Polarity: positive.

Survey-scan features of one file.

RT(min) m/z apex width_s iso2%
15.60 541.559 6.4e1 6 -
15.60 672.648 6.1e1 13 -
15.60 587.556 3.9e1 4 -
15.60 486.508 2.9e1 5 -
15.61 582.604 1.1e2 5 -
15.61 526.540 1.0e2 4 -
15.61 498.509 8.1e1 32 -
15.61 579.580 7.9e1 4 -
15.61 700.703 3.6e1 5 -
15.61 527.587 2.2e1 5 -
15.61 476.422 2.0e1 3 -
15.62 614.557 6.6e1 4 -
15.62 647.631 6.0e1 7 -
15.62 656.581 5.4e1 5 -
15.62 707.713 3.6e1 5 -
15.62 471.482 1.7e1 4 -
15.63 624.640 9.6e1 4 -
15.63 560.532 8.8e1 2 -
15.63 549.521 7.2e1 9 -
15.63 628.582 6.2e1 6 -
15.63 698.666 3.5e1 6 -
15.63 701.665 3.0e1 4 -
15.63 723.707 1.9e1 6 -
15.63 117.965 1.5e1 4 -
15.64 508.498 8.8e1 5 -
15.64 532.497 7.1e1 5 -
15.64 465.265 6.9e1 4 -
15.64 610.631 1.1e2 10 -
15.64 555.565 6.2e1 3 -
15.64 471.353 2.7e1 5 -
15.65 650.665 9.8e1 5 -
15.65 565.551 8.3e1 2 -
15.65 141.989 8.1e1 5 -
15.65 609.600 6.2e1 5 -
15.65 558.516 5.6e1 14 -
15.65 613.542 3.8e1 5 -
15.65 719.703 2.8e1 4 -
15.65 505.463 1.9e1 5 -
15.66 506.477 7.2e1 10 -
15.66 702.690 6.6e1 4 -
15.66 514.531 4.1e1 3 -
15.67 143.965 1.0e2 14 -
15.67 637.653 6.8e1 4 -
15.67 631.581 4.4e1 4 -
15.67 789.655 1.9e1 3 -
15.68 630.602 9.3e1 11 -
15.68 584.574 5.9e1 4 -
15.68 675.647 5.1e1 5 -
15.69 646.634 1.0e2 6 -
15.69 600.563 8.4e1 8 -
15.69 384.352 8.3e1 6 -
15.69 688.686 6.5e1 5 -
15.69 511.516 6.2e1 7 -
15.69 561.524 5.6e1 10 -
15.69 523.496 5.4e1 6 -
15.69 223.990 4.5e1 4 -
15.69 660.654 1.0e2 8 -
15.69 565.562 1.0e2 8 -
15.69 534.514 9.6e1 4 -
15.69 593.585 9.5e1 10 -
15.69 591.582 8.3e1 4 -
15.69 141.984 7.8e1 5 -
15.69 518.482 5.9e1 7 -
15.69 712.678 2.9e1 2 -
15.70 621.612 8.9e1 8 -
15.70 508.491 8.9e1 6 -
15.70 532.485 7.9e1 12 -
15.70 265.969 1.2e1 4 -
15.71 579.572 9.7e1 7 -
15.71 492.460 4.8e1 5 -
15.72 596.617 1.1e2 7 -
15.72 674.660 9.3e1 7 -
15.72 496.493 8.7e1 3 -
15.73 650.658 1.1e2 6 -
15.73 526.534 1.1e2 8 -
15.73 676.677 8.2e1 8 -
15.73 520.487 7.5e1 4 -
15.73 447.260 7.2e1 9 -
15.73 583.627 3.7e1 6 -
15.74 652.652 8.0e1 5 -
15.74 690.694 6.4e1 14 -
15.74 484.489 6.3e1 7 -
15.74 675.674 5.4e1 8 -
15.74 100.008 2.6e1 7 -
15.75 510.502 1.1e2 4 -
15.75 563.540 7.3e1 5 -
15.75 686.666 6.3e1 11 -
15.75 700.680 5.5e1 3 -
15.75 165.997 2.6e1 6 -
15.75 560.531 9.3e1 3 -
15.75 658.621 8.4e1 16 -
15.75 186.986 4.4e1 10 -
15.76 616.591 1.1e2 3 -
15.76 662.650 9.9e1 2 -
15.76 638.657 9.6e1 6 -
15.76 512.528 9.1e1 13 -
15.76 600.545 8.3e1 6 -
15.76 144.989 7.7e1 5 -
15.76 647.628 6.3e1 6 -
15.76 535.503 4.8e1 4 -
15.76 519.462 4.0e1 7 -
15.76 663.201 2.8e1 6 -
15.77 660.640 1.0e2 7 -
15.77 546.507 8.5e1 4 -
15.77 506.256 7.9e1 2 -
15.77 631.598 6.8e1 4 -
15.77 597.606 5.4e1 4 -
15.77 499.523 2.3e1 4 -
15.78 645.611 6.5e1 3 -
15.79 644.624 9.8e1 15 -
15.79 498.504 7.9e1 6 -
15.79 525.518 7.1e1 4 -
15.79 541.559 5.1e1 7 -
15.80 596.616 1.1e2 4 -
15.80 512.515 9.0e1 7 -
15.80 680.680 7.4e1 5 -
15.80 569.593 6.7e1 5 -
15.80 146.984 3.7e1 5 -
15.80 243.887 3.4e1 5 -
15.80 115.962 2.0e1 5 -
15.80 624.641 1.1e2 6 -
15.80 575.537 8.1e1 3 -
15.80 465.270 7.0e1 7 -
15.80 482.477 5.5e1 5 -
15.80 659.637 5.5e1 6 -
15.80 687.666 4.4e1 4 -
15.80 746.759 2.8e1 5 -
15.81 633.618 7.6e1 5 -
15.81 647.646 5.6e1 4 -
15.81 653.660 5.4e1 5 -
15.81 671.610 4.0e1 4 -
15.81 727.689 1.9e1 4 -
15.82 630.608 1.1e2 5 -
15.82 522.516 1.1e2 6 -
15.82 581.588 1.0e2 15 -
15.82 535.508 4.2e1 5 -
15.82 138.978 1.9e1 5 -
15.83 648.660 1.1e2 3 -
15.83 484.476 6.0e1 4 -
15.83 643.608 5.3e1 9 -
15.83 521.491 3.8e1 6 -
15.83 497.485 3.3e1 6 -
15.84 553.550 8.5e1 5 -
15.84 591.577 7.8e1 6 -
15.84 498.510 7.7e1 5 -
15.84 702.681 6.6e1 3 -
15.84 487.352 1.6e1 5 -
15.84 102.090 1.5e1 4 -
15.85 184.994 1.1e2 8 -
15.85 644.615 1.0e2 6 -
15.85 565.555 9.8e1 6 -
15.85 612.632 6.4e1 7 -
15.85 441.318 5.8e1 4 -
15.85 754.703 2.1e1 6 -
15.86 688.675 8.0e1 12 -
15.86 182.968 5.4e1 12 -
15.86 226.963 5.1e1 10 -
15.86 595.228 3.7e1 3 -
15.86 637.649 7.0e1 3 -
15.86 661.656 6.5e1 5 -
15.86 656.632 6.5e1 4 -
15.86 680.697 6.4e1 7 -
15.86 115.968 3.6e1 4 -
15.87 635.634 8.4e1 16 -
15.87 600.544 8.3e1 4 -
15.87 569.578 6.9e1 4 -
15.87 663.665 5.9e1 6 -
15.87 112.516 4.8e1 6 -
15.87 639.667 4.3e1 3 -
15.88 623.640 8.0e1 3 -
15.88 525.527 6.3e1 5 -
15.88 528.552 5.7e1 4 -
15.88 641.613 4.5e1 5 -
15.88 705.709 3.6e1 4 -
15.89 560.523 9.0e1 4 -
15.89 674.666 8.7e1 5 -
15.90 520.494 8.4e1 10 -
15.90 539.530 6.7e1 5 -
15.90 142.992 2.5e1 4 -
15.91 593.591 1.1e2 10 -
15.91 616.585 1.1e2 6 -
15.91 574.535 1.0e2 4 -
15.91 704.712 6.0e1 16 -
15.91 547.502 5.5e1 4 -
15.91 601.549 5.2e1 4 -
15.91 664.677 1.0e2 3 -
15.91 512.525 1.0e2 3 -
15.91 614.568 8.7e1 6 -
15.91 586.545 8.6e1 3 -
15.91 397.291 4.5e1 3 -
15.91 677.645 3.3e1 4 -
15.91 454.440 1.9e1 4 -
15.91 433.237 1.6e1 4 -
15.92 139.995 1.1e2 5 -
15.92 674.651 8.6e1 3 -
15.92 589.558 6.8e1 7 -
15.92 656.622 5.9e1 5 -
15.92 712.681 4.6e1 7 -
15.92 573.517 4.4e1 6 -
15.93 546.510 8.7e1 10 -
15.93 496.481 7.9e1 4 -
15.93 672.640 7.6e1 5 -
15.93 689.684 4.8e1 5 -
15.93 710.645 3.3e1 4 -
15.93 669.655 2.6e1 4 -
15.94 621.617 9.4e1 8 -
15.94 676.680 9.1e1 13 -
15.94 498.515 7.4e1 5 -
15.94 569.593 7.0e1 3 -
15.94 680.715 6.5e1 5 -
15.94 436.372 2.4e1 5 -
15.95 650.660 1.1e2 5 -
15.95 553.549 9.2e1 3 -
15.95 144.988 8.9e1 22 -
15.95 668.641 6.2e1 8 -
15.95 103.958 2.0e1 4 -
15.95 101.008 1.3e1 3 -
15.96 526.535 1.1e2 10 -
15.96 624.636 1.1e2 6 -
15.96 143.964 7.8e1 3 -
15.96 704.701 6.3e1 5 -
15.96 484.491 5.9e1 6 -
15.96 158.972 4.5e1 7 -
15.96 599.518 3.0e1 3 -
15.96 479.440 1.6e1 4 -
15.97 184.991 8.9e1 8 -
15.97 661.651 6.6e1 2 -
15.97 627.622 4.5e1 6 -
15.97 492.458 3.8e1 6 -
15.97 543.574 2.2e1 5 -
15.97 136.026 1.9e1 6 -
15.97 147.934 1.6e1 7 -
15.97 607.606 9.8e1 4 -
15.97 510.508 9.6e1 11 -
15.97 565.547 9.4e1 12 -
15.97 645.619 6.6e1 3 -
15.97 572.531 6.1e1 8 -
15.97 541.551 5.5e1 7 -
15.97 611.628 5.0e1 4 -
15.97 504.455 3.5e1 3 -
15.97 736.720 2.6e1 5 -
15.97 490.436 2.3e1 4 -
15.98 577.565 8.5e1 5 -
15.98 143.967 7.6e1 10 -
15.98 631.598 6.6e1 8 -
15.98 599.398 3.4e1 4 -
15.98 102.091 1.6e1 3 -
15.99 662.656 1.1e2 3 -
15.99 560.516 9.7e1 6 -
15.99 649.639 6.7e1 4 -
15.99 494.461 4.6e1 4 -
16.00 579.568 1.1e2 13 -
16.00 551.533 8.3e1 4 -
16.00 647.624 5.5e1 6 -
16.00 506.474 5.2e1 9 -
16.00 470.472 3.0e1 5 -
16.00 533.478 2.9e1 4 -
16.00 100.016 2.3e1 4 -
16.01 588.551 1.1e2 7 -
16.01 332.299 8.7e1 5 -
16.01 547.510 4.8e1 12 -
16.01 657.618 4.5e1 5 -
16.01 145.959 2.3e1 4 -
16.02 664.681 1.1e2 8 -
16.02 623.626 9.6e1 6 -
16.02 607.598 9.4e1 3 -
16.02 496.494 6.7e1 4 -
16.02 629.592 5.0e1 4 -
16.02 275.276 4.8e1 5 -
16.02 158.967 4.7e1 7 -
16.02 758.726 2.7e1 8 -
16.02 766.715 2.1e1 4 -
16.02 690.692 8.3e1 6 -
16.02 484.498 5.6e1 4 -
16.02 397.297 5.0e1 6 -
16.02 545.470 3.3e1 3 -
16.03 760.787 3.1e1 4 -
16.04 588.559 1.1e2 5 -
16.04 528.553 4.4e1 6 -
16.04 693.714 3.8e1 3 -
16.04 530.467 3.0e1 4 -
16.04 516.435 2.5e1 5 -
16.04 142.988 1.9e1 4 -
16.05 560.527 8.4e1 4 -
16.05 527.239 6.5e1 6 -
16.05 492.441 4.0e1 3 -
16.06 630.606 1.1e2 8 -
16.06 581.588 1.1e2 8 -
16.06 100.010 1.7e1 8 -
16.07 522.511 1.1e2 5 -
16.07 563.539 7.7e1 6 -
16.07 645.614 6.3e1 6 -
16.07 541.557 5.7e1 6 -
16.07 146.986 4.6e1 7 -
16.07 684.644 4.5e1 4 -
16.08 593.591 1.0e2 8 -
16.08 534.502 9.4e1 13 -
16.08 142.991 1.6e1 4 -
16.08 672.638 9.6e1 9 -
16.08 629.584 6.2e1 5 -
16.08 413.283 4.4e1 5 -
16.09 674.663 9.1e1 15 -
16.09 647.637 7.2e1 4 -
16.09 712.696 4.1e1 3 -
16.09 473.244 3.0e1 5 -
16.10 406.335 1.0e2 6 -
16.10 704.706 6.8e1 4 -
16.10 698.663 5.7e1 3 -
16.10 587.542 5.3e1 10 -
16.10 486.492 2.0e1 3 -
16.11 560.522 9.5e1 8 -
16.11 520.495 8.2e1 3 -
16.11 617.589 8.2e1 8 -
16.11 685.658 3.9e1 8 -
16.11 751.681 2.0e1 4 -
16.12 577.553 8.7e1 15 -
16.12 672.656 8.5e1 6 -
16.12 680.699 7.5e1 6 -
16.12 692.707 7.2e1 8 -
16.12 492.457 4.0e1 3 -
16.12 513.511 3.4e1 4 -
16.13 602.570 1.1e2 11 -
16.13 565.553 9.6e1 17 -
16.13 226.961 9.5e1 3 -
16.13 508.485 7.7e1 2 -
16.13 575.543 5.6e1 4 -
16.13 521.480 3.2e1 5 -
16.13 676.689 1.0e2 5 -
16.13 656.629 6.8e1 5 -
16.13 661.640 6.3e1 7 -
16.13 659.643 5.4e1 3 -
16.13 728.738 5.2e1 8 -
16.13 527.517 4.4e1 4 -
16.13 504.459 3.4e1 6 -
16.14 638.647 1.2e2 6 -
16.14 595.600 1.1e2 2 -
16.14 678.692 9.2e1 10 -
16.14 494.481 5.5e1 4 -
16.14 430.919 5.0e1 3 -
16.14 600.397 1.6e1 3 -
16.15 186.984 3.0e1 3 -
16.15 505.449 2.2e1 5 -
16.16 666.688 9.5e1 5 -
16.16 688.681 9.2e1 8 -
16.16 614.562 8.9e1 5 -
16.16 605.589 8.7e1 6 -
16.16 598.615 5.9e1 9 -
16.17 652.668 1.1e2 15 -
16.17 526.532 1.0e2 3 -
16.17 649.643 8.5e1 5 -
16.17 575.532 6.3e1 7 -
16.17 511.507 4.5e1 4 -
16.18 593.584 1.1e2 7 -
16.18 772.760 3.1e1 4 -
16.19 574.543 1.0e2 13 -
16.19 144.987 9.7e1 22 -
16.19 675.665 6.5e1 4 -
16.19 547.507 4.9e1 5 -
16.19 466.432 3.3e1 6 -
16.19 607.599 9.8e1 4 -
16.19 621.613 9.8e1 9 -
16.19 508.486 8.7e1 13 -
16.19 546.496 7.7e1 10 -
16.19 496.488 6.7e1 4 -
16.19 691.707 5.6e1 4 -
16.19 587.517 4.5e1 4 -
16.19 754.707 2.6e1 3 -
16.20 633.619 8.3e1 3 -
16.20 546.512 7.9e1 9 -
16.20 539.531 7.3e1 6 -
16.20 558.516 5.6e1 8 -
16.20 715.685 4.0e1 3 -
16.20 141.982 3.2e1 6 -
16.20 111.523 3.1e1 11 -
16.20 748.765 2.6e1 4 -
16.21 650.670 1.1e2 10 -
16.21 644.612 1.1e2 7 -
16.21 730.701 3.8e1 5 -
16.21 733.713 2.9e1 4 -
16.22 265.972 5.3e1 6 -
16.22 514.514 3.5e1 4 -
16.22 113.015 1.8e1 3 -
16.23 660.647 1.1e2 25 -
16.23 586.543 7.9e1 9 -
16.23 688.693 7.4e1 5 -
16.23 615.566 5.2e1 3 -
16.23 559.885 2.2e1 5 -
16.24 629.576 5.3e1 4 -
16.24 724.713 4.2e1 4 -
16.24 511.498 4.0e1 4 -
16.24 500.514 3.0e1 4 -
16.24 749.748 2.3e1 4 -
16.24 129.990 2.2e1 5 -
16.24 526.535 1.0e2 7 -
16.24 591.575 1.0e2 9 -
16.24 581.583 9.8e1 4 -
16.24 560.523 9.8e1 5 -
16.24 103.959 3.7e1 14 -
16.24 442.447 1.7e1 4 -
16.25 603.560 8.5e1 7 -
